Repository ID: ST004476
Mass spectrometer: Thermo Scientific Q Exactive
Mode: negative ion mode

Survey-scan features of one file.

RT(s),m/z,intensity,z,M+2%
1054,165.067,4.8e4,-,-
1054,215.092,4.6e4,-,-
1054,94.990,1.8e5,-,-
1054,188.073,1.6e5,-,-
1054,96.987,6.6e4,-,-
1054,125.036,5.5e4,-,-
1054,130.040,4.7e4,-,-
1055,135.045,1.1e5,-,-
1055,112.999,8.2e4,-,-
1055,119.077,5.0e5,-,-
1055,126.905,3.0e5,-,-
1056,141.071,5.4e4,-,-
1057,136.863,4.8e4,-,-
1057,118.993,4.6e5,-,-
1058,105.019,1.4e5,-,-
1058,92.011,1.4e5,-,-
1058,123.036,7.2e4,-,-
1058,114.056,9.8e4,-,-
1059,119.077,3.5e5,1,-
1059,163.080,1.5e5,-,-
1059,97.001,6.5e4,-,-
1060,141.071,4.7e4,-,-
1063,260.975,8.3e4,-,-
1063,155.064,5.8e4,-,-
1065,122.025,1.0e5,-,-
1065,237.950,9.7e4,-,-
1065,119.077,4.0e5,-,-
1065,208.082,6.8e4,-,-
1066,126.905,3.4e5,-,-
1066,94.951,5.1e4,-,-
1067,236.953,2.6e5,1,-
1067,166.984,2.6e5,-,-
1067,119.077,4.5e5,-,-
1068,247.990,6.3e4,-,-
1068,208.934,5.9e4,-,-
1069,313.931,1.3e5,-,-
1070,138.971,4.9e4,-,-
1070,155.063,7.1e4,-,-
1070,136.863,5.5e4,-,-
1071,227.005,8.7e4,-,-
1071,107.036,7.1e4,-,-
1071,232.925,5.0e4,-,-
1071,91.030,4.9e4,-,-
1072,119.050,5.2e4,-,-
1072,140.963,4.9e4,-,-
1073,126.905,3.8e5,-,-
1073,118.993,3.7e5,-,-
1073,232.979,1.2e5,-,-
1073,278.920,5.4e4,-,-
1074,119.077,3.4e5,-,-
1074,135.045,1.5e5,-,-
1076,154.947,1.7e5,-,-
1076,173.957,7.5e4,-,-
1076,154.940,7.4e4,-,-
1076,94.951,5.6e4,-,-
1076,136.863,5.5e4,-,-
1076,140.963,5.5e4,-,-
1077,196.994,1.6e5,-,-
1077,126.905,3.7e5,-,-
1077,96.977,2.0e5,-,-
1077,154.939,6.7e4,-,-
1078,174.954,5.0e4,-,-
1079,276.931,1.0e5,-,-
1080,119.077,2.9e5,-,-
1080,155.064,7.7e4,-,-
1080,95.010,5.9e4,-,-
1082,336.898,6.3e4,-,-
1082,402.359,1.3e5,1,-
1082,97.041,7.0e4,-,-
1082,204.970,4.6e4,-,-
1083,118.993,2.6e5,-,-
1083,94.951,5.4e4,-,-
1083,140.963,5.0e4,-,-
1083,154.940,7.7e4,-,-
1084,129.032,5.5e4,-,-
1085,157.976,2.2e5,-,-
1085,278.000,2.0e5,-,-
1086,119.077,2.6e5,-,-
1087,102.056,2.0e5,-,-
1088,173.957,5.2e4,-,-
1088,136.863,5.2e4,-,-
1089,105.955,1.1e5,-,-
1089,141.071,4.8e4,-,-
1090,155.064,8.2e4,-,-
1091,119.077,2.3e5,-,-
1091,95.010,6.3e4,-,-
1091,148.044,5.5e4,-,-
1094,96.977,2.3e5,-,-
1094,148.952,6.5e4,-,-
1095,91.030,6.9e4,-,-
1095,155.046,5.0e4,-,-
1096,95.980,3.2e5,-,-
1097,164.072,2.9e5,-,-
1097,165.020,8.7e4,-,-
1097,136.863,5.9e4,-,-
1098,148.952,6.2e4,-,-
1100,119.077,2.1e5,-,-
1101,107.994,5.7e4,-,-
1101,106.986,7.6e4,-,-
1101,148.952,6.8e4,-,-
